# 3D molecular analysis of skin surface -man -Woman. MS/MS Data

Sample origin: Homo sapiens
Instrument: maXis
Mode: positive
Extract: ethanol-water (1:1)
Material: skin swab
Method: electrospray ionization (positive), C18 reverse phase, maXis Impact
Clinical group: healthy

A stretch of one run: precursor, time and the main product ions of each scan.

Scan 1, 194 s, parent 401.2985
[399.3008, 409], [399.1617, 352], [393.7182, 523], [383.1420, 352], [365.1237, 364], [351.2175, 637], [342.9511, 375], [336.3943, 682], [310.1126, 511], [298.0180, 375],
[271.1292, 466], [270.0294, 682], [248.0840, 523], [211.0968, 1000], [191.9236, 511], [181.0585, 432], [132.1031, 580], [105.0794, 477]

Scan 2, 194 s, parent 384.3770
[373.2170, 786], [347.1944, 714], [345.1066, 822], [337.1684, 714], [313.1967, 839], [301.9779, 875], [297.2045, 768], [286.1236, 714], [252.9813, 875], [233.0683, 714],
[230.9860, 857], [224.0949, 803], [220.9132, 1000], [219.1188, 768], [207.1003, 786], [187.9228, 750], [156.1386, 714], [151.0344, 696]

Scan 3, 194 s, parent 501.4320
[499.2886, 735], [499.2130, 529], [499.1693, 544], [459.9261, 618], [433.0875, 750], [416.2357, 662], [404.2263, 897], [399.1299, 632], [386.1078, 735], [366.0329, 618],
[331.1741, 618], [315.0941, 618], [303.0923, 588], [219.1011, 691], [189.0210, 559], [181.0504, 1000], [167.0719, 823], [151.0418, 706]

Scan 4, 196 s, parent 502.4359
[499.1600, 731], [468.9356, 654], [443.9712, 807], [440.0723, 731], [436.0909, 711], [429.1175, 711], [423.0348, 1000], [385.0413, 807], [368.2101, 634], [360.1261, 673],
[352.8529, 654], [346.0795, 673], [333.1035, 692], [309.9902, 711], [287.0434, 884], [255.1285, 961], [167.0745, 750], [136.1217, 865]

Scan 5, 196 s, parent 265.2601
[263.1298, 1000], [249.1505, 306], [248.1246, 611], [243.9238, 583], [235.0499, 611], [232.7372, 500], [222.0710, 555], [215.8147, 819], [209.1216, 653], [207.1002, 486],
[197.1212, 347], [189.1248, 514], [189.0510, 528], [183.0639, 722], [155.1085, 514], [122.0387, 694], [112.9221, 528], [93.8926, 597]

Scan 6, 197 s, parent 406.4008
[404.2942, 329], [404.2149, 381], [396.2410, 329], [396.1024, 342], [395.7278, 800], [395.2257, 1000], [387.1013, 303], [363.2287, 271], [327.9374, 284], [321.2090, 342],
[311.0733, 310], [299.1490, 316], [299.1009, 355], [269.1342, 271], [265.1470, 310], [185.0723, 265], [173.1337, 284], [133.0836, 361]

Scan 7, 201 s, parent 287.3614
[285.2892, 84], [272.0334, 108], [263.0091, 82], [249.1531, 106], [243.0383, 97], [229.0781, 100], [196.9838, 142], [186.1807, 208], [185.1735, 299], [184.1699, 1000],
[183.8801, 91], [178.1673, 117], [145.9497, 91], [142.9866, 100], [135.0762, 86], [127.1104, 91], [108.0657, 111], [104.0557, 100]

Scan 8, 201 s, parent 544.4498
[508.0261, 140], [501.8069, 125], [489.9941, 132], [378.6789, 118], [343.1037, 414], [325.0966, 120], [306.8755, 115], [291.0239, 113], [288.1559, 140], [283.0816, 132],
[209.0860, 123], [199.0609, 221], [185.0841, 213], [182.0515, 186], [181.0486, 1000], [157.0844, 135], [153.0562, 127], [110.0312, 127]

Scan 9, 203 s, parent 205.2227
[178.1194, 1000], [178.0770, 444], [174.1269, 815], [165.0688, 444], [161.0013, 889], [144.9897, 667], [128.1196, 815], [97.8864, 759], [85.8864, 648]

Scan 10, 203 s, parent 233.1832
[231.0824, 555], [230.9796, 667], [230.0461, 667], [217.0439, 540], [211.1427, 809], [207.1000, 667], [204.1810, 444], [202.1249, 1000], [196.1360, 651], [190.9679, 603],
[189.1273, 333], [158.1513, 777], [146.9685, 333], [129.9710, 873], [122.1661, 619], [115.0484, 667], [113.9562, 635], [112.9537, 635]

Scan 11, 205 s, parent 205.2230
[193.1050, 192], [190.2127, 182], [187.0825, 286], [184.9749, 202], [182.9751, 123], [180.1225, 163], [179.1251, 232], [178.9361, 103], [178.1198, 1000], [173.9672, 128],
[166.0164, 89], [157.0224, 163], [149.0674, 187], [120.0183, 232], [117.9045, 172], [97.9890, 192], [93.1134, 241], [74.9982, 222]

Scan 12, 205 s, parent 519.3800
[489.4712, 836], [475.1516, 908], [473.1585, 891], [462.1946, 691], [442.4794, 836], [429.9789, 673], [409.1698, 745], [389.1671, 691], [379.0864, 800], [354.0084, 673],
[334.1716, 1000], [307.1830, 654], [269.0786, 982], [267.0978, 927], [192.1495, 636], [190.9846, 945], [169.0787, 763], [163.0736, 891]

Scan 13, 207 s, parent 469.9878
[468.2697, 1000], [467.2303, 597], [461.2571, 584], [459.2784, 545], [451.7693, 597], [444.8893, 714], [430.1398, 675], [413.2167, 597], [411.1806, 584], [375.0757, 558],
[363.0694, 675], [340.1378, 623], [321.0806, 571], [295.1463, 623], [283.0822, 610], [276.9955, 558], [257.1121, 740], [209.1210, 649]

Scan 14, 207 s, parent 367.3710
[365.1957, 786], [355.9803, 714], [353.2039, 786], [341.1624, 679], [337.0988, 858], [313.1789, 786], [308.0695, 732], [306.9494, 804], [287.8527, 643], [278.9661, 840],
[253.0254, 1000], [251.1457, 679], [223.1278, 714], [190.0728, 822], [168.9726, 714], [151.0221, 679], [133.1525, 750], [80.9855, 768]

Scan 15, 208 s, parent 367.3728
[365.1904, 711], [365.1558, 259], [350.2480, 271], [349.1969, 301], [337.1422, 277], [331.1590, 337], [320.8271, 289], [309.1649, 536], [307.0641, 313], [297.1114, 343],
[293.1735, 313], [269.1893, 325], [265.1273, 355], [251.1233, 1000], [222.1181, 289], [209.1121, 265], [183.0906, 295], [156.0340, 331]

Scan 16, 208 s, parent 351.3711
[349.1982, 1000], [349.1053, 535], [331.1808, 366], [321.2300, 423], [309.1353, 577], [287.0157, 648], [273.1112, 662], [269.0718, 592], [262.1131, 423], [224.1184, 493],
[191.1054, 577], [171.0687, 507], [171.0089, 606], [165.0255, 732], [163.1293, 549], [161.0950, 704], [126.9760, 606], [74.9671, 761]

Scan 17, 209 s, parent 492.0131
[490.3463, 474], [483.7602, 505], [483.2724, 1000], [481.3030, 773], [479.8461, 546], [475.1156, 505], [474.2443, 454], [453.1055, 454], [438.1735, 443], [435.2171, 485],
[388.9620, 495], [358.0698, 557], [339.1505, 587], [171.0164, 454], [146.0915, 474], [132.1164, 536], [124.0800, 587], [117.0545, 433]

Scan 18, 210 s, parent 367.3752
[365.1464, 1000], [349.1917, 636], [337.7741, 618], [333.1712, 654], [322.8327, 654], [312.0348, 909], [310.1704, 800], [309.1732, 818], [308.1664, 836], [307.1962, 800],
[280.3063, 654], [279.0551, 745], [256.1233, 909], [254.1401, 763], [252.1172, 727], [251.1324, 600], [133.0741, 745], [104.9425, 818]

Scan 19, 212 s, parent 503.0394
[483.2745, 526], [481.3172, 600], [429.2814, 516], [426.8114, 610], [404.7539, 579], [391.7853, 495], [386.7251, 474], [353.2072, 505], [322.1078, 579], [320.6739, 579],
[298.1721, 547], [285.8808, 505], [265.1631, 526], [239.1428, 631], [221.1347, 516], [201.0683, 474], [173.0733, 1000], [133.0862, 474]

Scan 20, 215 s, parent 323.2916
[321.1617, 972], [287.1533, 486], [285.2733, 1000], [275.1564, 570], [269.1332, 514], [266.7101, 514], [262.0191, 458], [261.1823, 653], [249.1779, 889], [231.0456, 514],
[193.1182, 514], [188.1267, 625], [171.9726, 708], [161.1401, 528], [146.9971, 514], [145.0495, 681], [141.0917, 556], [129.0920, 528]

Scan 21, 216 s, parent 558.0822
[556.3594, 698], [556.1884, 523], [555.3536, 698], [549.8185, 1000], [546.8334, 628], [520.4742, 454], [485.3225, 454], [484.1835, 570], [418.1929, 454], [394.9097, 535],
[357.1136, 477], [300.1019, 489], [288.1521, 442], [277.0905, 500], [196.0797, 582], [177.1063, 512], [149.0644, 512], [133.0844, 454]

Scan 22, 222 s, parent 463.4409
[445.1648, 406], [442.3815, 343], [391.2410, 350], [389.6958, 322], [388.0909, 329], [379.1974, 329], [373.1642, 336], [349.1803, 476], [346.2000, 329], [317.1138, 406],
[310.9283, 343], [307.8379, 350], [307.1675, 1000], [283.1691, 427], [145.0447, 350], [143.0911, 371], [131.0504, 343], [91.0530, 343]

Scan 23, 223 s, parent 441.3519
[439.2450, 893], [407.1624, 662], [406.1152, 769], [400.9271, 662], [391.0640, 1000], [339.1283, 662], [331.0822, 754], [304.1208, 816], [291.1118, 785], [289.0852, 785],
[255.1115, 708], [245.1115, 662], [243.1405, 646], [216.0771, 646], [191.1105, 631], [159.0881, 662], [102.9907, 738], [99.0472, 893]

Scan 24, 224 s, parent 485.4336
[483.1422, 246], [444.1448, 180], [442.1527, 1000], [441.1505, 672], [439.6780, 238], [439.1317, 250], [438.1523, 201], [414.1218, 201], [386.1336, 201], [385.1099, 262],
[369.0641, 266], [353.0233, 229], [348.1019, 213], [337.1890, 184], [335.0695, 184], [270.1330, 213], [215.0663, 201], [139.0360, 205]

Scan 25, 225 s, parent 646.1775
[635.3879, 952], [626.8850, 613], [616.1455, 613], [593.6693, 936], [582.1915, 1000], [478.1212, 661], [437.2031, 693], [415.2522, 758], [410.1308, 693], [399.2474, 597],
[397.0994, 597], [363.0908, 839], [351.2048, 661], [349.2016, 677], [319.1570, 887], [207.1395, 693], [177.1169, 774], [133.0845, 726]

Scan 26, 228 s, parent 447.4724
[431.1747, 491], [418.2540, 431], [417.1275, 440], [404.1286, 405], [401.1581, 474], [397.0598, 414], [369.2666, 466], [309.1939, 440], [283.1950, 457], [272.1742, 483],
[262.1285, 509], [221.1389, 759], [189.1241, 500], [177.1100, 1000], [155.0990, 724], [146.0938, 440], [133.0866, 638], [124.0843, 474]

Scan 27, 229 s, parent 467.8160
[465.2408, 851], [461.9790, 609], [461.9191, 667], [439.7822, 609], [363.2122, 644], [344.2147, 644], [339.0585, 632], [325.1640, 679], [309.1869, 575], [287.6862, 598],
[266.1644, 667], [254.1432, 586], [243.1466, 644], [238.0787, 621], [188.7850, 621], [177.1195, 609], [155.0982, 1000], [101.0613, 609]

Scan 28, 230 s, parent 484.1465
[476.9605, 870], [467.9646, 652], [467.2719, 885], [463.1433, 927], [455.2765, 942], [425.0325, 855], [401.1344, 942], [301.8385, 696], [279.8234, 956], [265.1365, 725],
[258.1588, 1000], [240.1341, 768], [237.0515, 754], [234.0922, 652], [232.1206, 754], [221.1343, 725], [133.0832, 739], [124.0800, 696]

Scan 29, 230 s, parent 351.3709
[349.1956, 1000], [310.0134, 523], [305.0932, 600], [304.0862, 569], [300.9334, 723], [296.0930, 339], [260.2828, 677], [257.1528, 446], [230.1362, 477], [223.0885, 323],
[206.8047, 615], [193.0713, 739], [167.1124, 662], [155.9566, 800], [132.8997, 908], [125.0816, 631], [122.1218, 615], [91.0549, 600]

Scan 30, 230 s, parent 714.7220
[712.4507, 891], [694.9692, 844], [694.4814, 719], [671.6268, 1000], [651.7579, 875], [651.2094, 672], [626.1831, 859], [584.1668, 766], [577.1856, 828], [484.8846, 922],
[404.9653, 782], [389.1934, 891], [338.1068, 735], [325.1032, 688], [315.2060, 782], [298.1475, 703], [267.1003, 656], [232.0569, 641]

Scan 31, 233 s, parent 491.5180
[489.2436, 658], [475.2329, 504], [463.1522, 441], [383.1409, 450], [295.1969, 496], [280.8663, 514], [265.1561, 532], [243.1528, 1000], [232.1299, 559], [221.1769, 441],
[221.1405, 793], [202.1133, 432], [199.1198, 784], [177.1108, 928], [177.0165, 541], [175.0972, 459], [133.0850, 541], [131.0505, 532]

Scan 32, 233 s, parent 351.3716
[349.2011, 923], [349.1685, 654], [349.1277, 577], [344.3185, 481], [333.1990, 673], [331.6984, 827], [312.0138, 673], [309.8419, 346], [308.8515, 1000], [296.1891, 346],
[288.9096, 769], [269.1433, 750], [265.1334, 481], [262.9445, 577], [259.0838, 500], [217.1433, 1000], [217.0730, 750], [199.0024, 615]

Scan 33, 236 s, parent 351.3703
[349.1905, 1000], [348.9938, 898], [335.1645, 678], [332.8917, 441], [318.2090, 492], [313.0866, 474], [293.1254, 458], [277.9030, 847], [275.1996, 644], [275.1204, 797],
[265.2565, 424], [262.9832, 780], [218.1766, 712], [195.1005, 780], [183.1092, 712], [177.2151, 763], [127.0678, 949], [103.0251, 593]

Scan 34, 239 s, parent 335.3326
[333.2065, 778], [333.1700, 711], [331.8288, 467], [330.1600, 556], [315.1708, 867], [313.1395, 956], [313.1042, 600], [311.1708, 489], [299.0967, 844], [278.2481, 1000],
[277.1406, 978], [250.9087, 645], [217.7595, 934], [162.0685, 333]

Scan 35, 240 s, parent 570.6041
[569.0117, 486], [543.4982, 505], [525.0058, 430], [507.1784, 421], [463.2804, 495], [436.4839, 495], [413.0941, 411], [386.7361, 411], [375.2249, 421], [340.1258, 505],
[300.0953, 421], [298.1715, 1000], [285.1104, 467], [276.1474, 411], [261.1439, 523], [243.1436, 505], [238.0512, 449], [146.1011, 645]

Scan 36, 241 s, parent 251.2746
[249.1433, 606], [249.1088, 1000], [233.1584, 606], [232.0780, 500], [231.0969, 576], [221.0986, 424], [211.0438, 515], [189.0461, 530], [182.9905, 545], [175.1153, 772],
[167.0377, 363], [147.0766, 894], [139.0031, 651], [135.0044, 530], [115.9612, 182], [105.0443, 667], [104.8873, 757], [104.0109, 682]

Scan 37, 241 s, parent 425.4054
[423.3192, 517], [423.1923, 1000], [411.2437, 500], [410.1509, 638], [398.1072, 758], [385.1878, 793], [384.0717, 948], [382.1050, 827], [370.7210, 655], [368.1090, 534],
[352.2198, 879], [337.1925, 621], [295.1896, 569], [293.2102, 655], [265.3016, 879], [244.1311, 638], [188.9381, 603], [123.0391, 827]

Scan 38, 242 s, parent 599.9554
[598.3550, 1000], [597.6757, 966], [531.1163, 746], [496.7865, 1000], [495.2930, 763], [461.1112, 813], [450.7785, 712], [419.0682, 695], [401.1147, 712], [397.1351, 881],
[311.1809, 864], [309.1974, 932], [289.1528, 898], [276.1672, 983], [269.1103, 763], [196.0672, 864], [151.0753, 763], [113.0592, 729]

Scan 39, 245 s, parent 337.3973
[335.2188, 1000], [335.1861, 363], [321.1187, 265], [319.1819, 363], [317.1801, 471], [311.1213, 314], [300.8678, 343], [293.2545, 275], [279.2464, 471], [257.2484, 480],
[248.2240, 628], [245.1177, 216], [218.0530, 520], [213.2057, 333], [209.1030, 265], [161.1224, 275], [127.8899, 206], [126.0549, 657]

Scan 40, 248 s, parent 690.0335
[687.7413, 1000], [686.0908, 452], [676.7259, 510], [660.2226, 423], [635.3931, 442], [630.3524, 423], [601.3494, 423], [549.6898, 423], [444.1789, 423], [402.9337, 519],
[385.1607, 462], [383.8965, 423], [301.8453, 442], [276.1575, 490], [265.0814, 500], [242.0991, 490], [144.0782, 423], [133.0878, 529]

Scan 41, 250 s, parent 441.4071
[439.2267, 1000], [439.1747, 800], [381.2116, 800], [320.0397, 836], [318.1026, 891], [309.8000, 855], [298.1650, 727], [293.1153, 691], [287.1436, 727], [280.1233, 654],
[266.8567, 818], [260.9898, 764], [242.3069, 709], [214.2067, 673], [192.0719, 855], [181.0526, 891], [177.1119, 709], [82.9778, 636]

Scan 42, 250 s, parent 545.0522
[545.0568, 270], [542.7846, 284], [539.7987, 251], [530.3495, 265], [522.0516, 260], [521.0110, 340], [484.2019, 260], [441.2636, 279], [422.0109, 279], [287.1760, 246],
[257.8203, 312], [254.1402, 316], [235.8142, 246], [208.0602, 246], [199.1205, 251], [155.0982, 428], [133.0851, 1000], [111.0731, 246]

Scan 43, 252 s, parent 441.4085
[409.9096, 769], [381.1998, 750], [379.8840, 596], [368.1209, 808], [358.1790, 635], [349.0049, 711], [252.0446, 866], [247.9202, 731], [240.9799, 808], [224.0942, 750],
[208.8846, 577], [201.9295, 635], [173.9983, 769], [131.0847, 789], [123.1134, 769], [113.9858, 750], [112.9218, 808], [88.9259, 1000]

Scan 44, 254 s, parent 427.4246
[425.2786, 790], [413.2275, 531], [411.2036, 1000], [385.1764, 519], [377.1043, 556], [361.9734, 469], [333.0294, 691], [323.0721, 494], [301.0646, 556], [293.2206, 605],
[285.1070, 506], [235.1284, 642], [209.0743, 667], [199.1314, 654], [195.0059, 519], [193.0685, 568], [125.0972, 481], [123.0383, 469]

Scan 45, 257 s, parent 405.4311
[402.3262, 122], [388.2393, 475], [387.2379, 1000], [370.2342, 131], [369.2671, 134], [369.2263, 204], [367.2426, 131], [349.2458, 160], [309.1866, 169], [294.2113, 131],
[250.3002, 120], [246.1449, 143], [245.1330, 239], [228.1299, 120], [227.1274, 385], [217.1408, 283], [171.1002, 169], [167.2073, 163]

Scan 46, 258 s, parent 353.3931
[351.2934, 867], [351.2107, 1000], [351.1759, 639], [336.2533, 470], [329.3818, 506], [295.1855, 566], [293.0765, 615], [271.0290, 458], [255.2061, 470], [255.1520, 699],
[251.0212, 699], [237.0752, 542], [236.0530, 639], [235.9002, 470], [227.1568, 458], [188.1152, 530], [172.0869, 542], [131.0090, 494]

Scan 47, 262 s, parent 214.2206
[211.9485, 650], [210.8810, 475], [189.9863, 1000], [183.0787, 925], [177.1666, 900], [153.1289, 500]

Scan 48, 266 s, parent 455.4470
[453.6648, 1000], [453.2326, 589], [439.2448, 698], [438.1362, 575], [435.2755, 603], [394.9149, 589], [377.7859, 931], [323.1169, 575], [255.1585, 740], [231.1361, 589],
[227.0943, 808], [221.0808, 561], [211.1335, 767], [199.1203, 726], [177.1148, 876], [170.0710, 685], [133.0864, 712], [117.0964, 698]

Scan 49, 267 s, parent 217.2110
[215.0747, 642], [213.8192, 895], [200.9495, 552], [200.1324, 567], [199.1428, 1000], [197.9961, 403], [180.1410, 134], [178.0932, 731], [177.0871, 522], [177.0459, 448],
[172.1115, 702], [171.1340, 582], [161.0220, 672], [144.0552, 687], [135.0100, 717], [125.0937, 478], [99.0901, 283], [95.9328, 507]

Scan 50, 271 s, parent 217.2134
[217.2133, 109], [214.9815, 582], [211.0669, 545], [196.9139, 964], [184.1149, 1000], [182.1279, 891], [177.0882, 855], [174.9957, 818], [172.0487, 800], [154.0769, 655],
[100.9885, 782]

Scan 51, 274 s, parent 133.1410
[131.1395, 260], [123.9761, 635], [119.0589, 479], [116.1075, 406], [114.1073, 344], [113.9628, 458], [113.0090, 729], [99.0994, 552], [98.0966, 1000], [91.0481, 552],
[91.0196, 177], [76.9342, 521]

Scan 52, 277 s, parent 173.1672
[171.1358, 674], [132.0001, 891], [120.1100, 1000], [116.9883, 152], [116.9152, 522]

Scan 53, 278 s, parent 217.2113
[215.0506, 547], [210.9532, 547], [187.9215, 531], [183.1381, 859], [181.1724, 250], [179.1400, 765], [178.9750, 734], [177.0000, 531], [174.9939, 531], [99.1134, 500],
[88.0433, 1000]

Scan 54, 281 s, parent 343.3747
[341.3007, 417], [341.2643, 1000], [341.2308, 653], [341.1279, 847], [327.0829, 417], [305.2360, 472], [305.1602, 458], [300.1542, 695], [295.2210, 444], [282.1688, 680],
[250.9915, 625], [240.2279, 514], [237.9205, 444], [226.2217, 472], [221.1831, 556], [181.0491, 639], [142.1810, 583], [103.9101, 514]

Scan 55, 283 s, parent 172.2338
[170.1584, 539], [156.1330, 513], [150.1182, 615], [144.1046, 167], [143.1317, 513], [142.1218, 871], [136.1700, 295], [132.1006, 718], [132.0045, 782], [131.9314, 398],
[130.0096, 1000], [128.8935, 179], [128.1075, 718], [120.9531, 474], [114.0885, 871]

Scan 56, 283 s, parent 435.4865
[427.1996, 800], [424.7520, 817], [417.2645, 550], [406.1581, 750], [399.2346, 550], [378.2404, 400], [373.2650, 450], [365.2752, 616], [348.1537, 1000], [338.0555, 667],
[310.0663, 633], [296.1039, 833], [294.1589, 683], [285.8036, 967], [277.1844, 650], [239.1622, 800], [153.1219, 716], [87.0102, 483]

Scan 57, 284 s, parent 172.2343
[168.1401, 276], [167.0814, 632], [156.1399, 1000], [142.1208, 885], [140.1153, 379], [132.0047, 517], [128.1039, 620], [126.0899, 506], [116.0841, 529], [110.9752, 483],
[100.0865, 172]

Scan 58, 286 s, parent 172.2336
[156.9696, 615], [149.9577, 514], [146.9974, 1000], [132.0117, 629], [129.1130, 671], [113.0177, 443]

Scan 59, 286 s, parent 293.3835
[291.1573, 186], [273.2146, 271], [263.1880, 211], [251.0395, 221], [248.2165, 286], [232.0165, 216], [231.1686, 231], [220.0045, 65], [217.1599, 221], [211.9460, 211],
[208.0076, 191], [162.8928, 186], [161.1503, 241], [160.1328, 1000], [142.1174, 206], [140.1248, 201], [135.1113, 65]

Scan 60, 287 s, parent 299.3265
[297.2010, 410], [297.1462, 530], [279.1561, 590], [269.0727, 446], [261.2129, 470], [259.1332, 590], [257.2501, 542], [253.1118, 734], [241.2441, 530], [240.2276, 1000],
[209.1484, 518], [196.9915, 410], [193.0128, 566], [130.9917, 373], [109.1051, 578], [96.9975, 494], [95.0866, 494], [86.9417, 638]

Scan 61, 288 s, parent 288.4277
[286.2911, 721], [280.1273, 885], [273.2118, 689], [258.0866, 689], [257.1062, 721], [242.2369, 787], [241.1666, 689], [218.8901, 869], [216.9427, 689], [209.0848, 705],
[208.0819, 1000], [190.0167, 705], [181.1725, 787], [158.1133, 705], [146.1224, 787], [144.1047, 819], [107.0922, 770], [83.9202, 721]

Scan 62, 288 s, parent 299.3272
[289.0455, 340], [257.2421, 396], [254.1350, 566], [242.9900, 368], [241.2299, 377], [240.2321, 1000], [239.2331, 415], [181.9607, 160], [173.1014, 491], [137.0934, 434],
[104.0056, 359], [97.0150, 406]

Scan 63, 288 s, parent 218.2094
[216.2048, 807], [208.8777, 442], [201.0050, 635], [189.1564, 788], [184.9467, 288], [161.0264, 711], [160.9607, 769], [158.9626, 827], [156.0957, 327], [133.1409, 711],
[131.0029, 654], [98.9847, 1000]

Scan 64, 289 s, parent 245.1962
[243.2848, 857], [243.0397, 750], [242.9746, 679], [238.0129, 839], [205.1163, 803], [187.9243, 732], [183.1275, 929], [183.0332, 661], [181.9903, 857], [174.0110, 697],
[169.0391, 821], [160.1061, 768], [160.0256, 821], [151.1293, 714], [144.0020, 1000], [125.9157, 679], [121.0013, 732], [107.0881, 768]

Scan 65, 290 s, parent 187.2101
[171.0473, 734], [167.0094, 734], [163.9380, 755], [162.0227, 408], [148.9699, 1000], [132.8954, 632], [129.1445, 694]

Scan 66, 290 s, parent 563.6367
[561.3364, 1000], [561.3211, 687], [555.8145, 637], [538.3257, 562], [525.2672, 550], [506.2620, 562], [504.3253, 513], [397.2377, 588], [379.6661, 650], [373.1807, 513],
[341.1431, 575], [301.1483, 500], [243.1390, 837], [227.1203, 525], [216.1083, 562], [213.1409, 750], [199.1195, 700], [160.0231, 500]

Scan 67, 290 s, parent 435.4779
[433.2977, 630], [433.2525, 1000], [409.9004, 644], [404.9484, 548], [390.6662, 603], [376.0266, 507], [344.1633, 575], [334.9315, 835], [319.1363, 520], [319.0759, 575],
[313.0166, 479], [295.1428, 876], [283.0656, 479], [272.1033, 644], [245.0757, 534], [203.0980, 479], [167.0299, 561], [165.0557, 534]

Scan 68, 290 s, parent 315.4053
[313.2041, 507], [313.1750, 535], [297.2076, 507], [296.2308, 719], [282.1725, 634], [279.2090, 719], [277.1714, 535], [276.9329, 563], [273.1217, 507], [269.1214, 465],
[267.0397, 1000], [257.8661, 733], [257.0010, 521], [203.9524, 535], [189.0197, 606], [171.0994, 380], [163.1085, 465], [113.0578, 493]

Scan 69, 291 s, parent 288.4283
[286.2895, 797], [286.1003, 928], [274.0533, 449], [273.2087, 753], [273.1968, 1000], [270.2784, 536], [243.1764, 435], [237.0625, 507], [231.1746, 522], [210.0846, 507],
[188.8175, 580], [179.1137, 797], [160.1315, 580], [151.1099, 406], [144.1024, 667], [116.1077, 522]

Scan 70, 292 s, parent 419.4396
[417.2284, 692], [416.7208, 677], [410.7431, 1000], [397.2142, 508], [389.1303, 584], [388.1497, 646], [377.1351, 508], [357.7348, 938], [354.1873, 646], [339.2607, 677],
[303.8547, 462], [263.0911, 554], [234.0758, 800], [212.0387, 538], [211.8562, 569], [132.0436, 769], [110.0403, 477], [108.0498, 631]

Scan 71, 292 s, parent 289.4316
[287.1041, 356], [286.2349, 288], [273.2139, 442], [271.1985, 327], [266.0979, 308], [265.1024, 471], [253.2195, 327], [215.1035, 442], [210.9392, 385], [191.1046, 375],
[167.0738, 664], [157.0645, 481], [156.1109, 461], [147.9954, 337], [142.1197, 1000], [138.0715, 260], [106.0878, 596], [97.9050, 452]

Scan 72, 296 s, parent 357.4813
[343.2489, 155], [322.2437, 73], [310.1440, 146], [308.9153, 108], [305.1777, 96], [279.1960, 114], [255.2467, 152], [255.1355, 111], [254.2491, 1000], [236.2361, 146],
[235.2677, 50], [177.1619, 169], [175.1048, 117], [150.9926, 122], [145.0571, 146], [102.9573, 157]

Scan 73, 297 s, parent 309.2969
[307.1762, 881], [281.1614, 695], [251.1218, 678], [249.1267, 661], [245.1884, 678], [235.0757, 678], [231.1719, 661], [231.1508, 661], [229.0832, 695], [195.0696, 831],
[161.0621, 746], [147.0507, 1000], [146.0679, 763], [130.0712, 949], [126.0366, 712], [123.1185, 661], [118.0368, 695], [92.0250, 881]

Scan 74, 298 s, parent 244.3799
[242.0332, 1000], [228.9868, 593], [225.2118, 559], [221.0479, 102], [201.1382, 932], [155.0712, 424], [101.9525, 610]
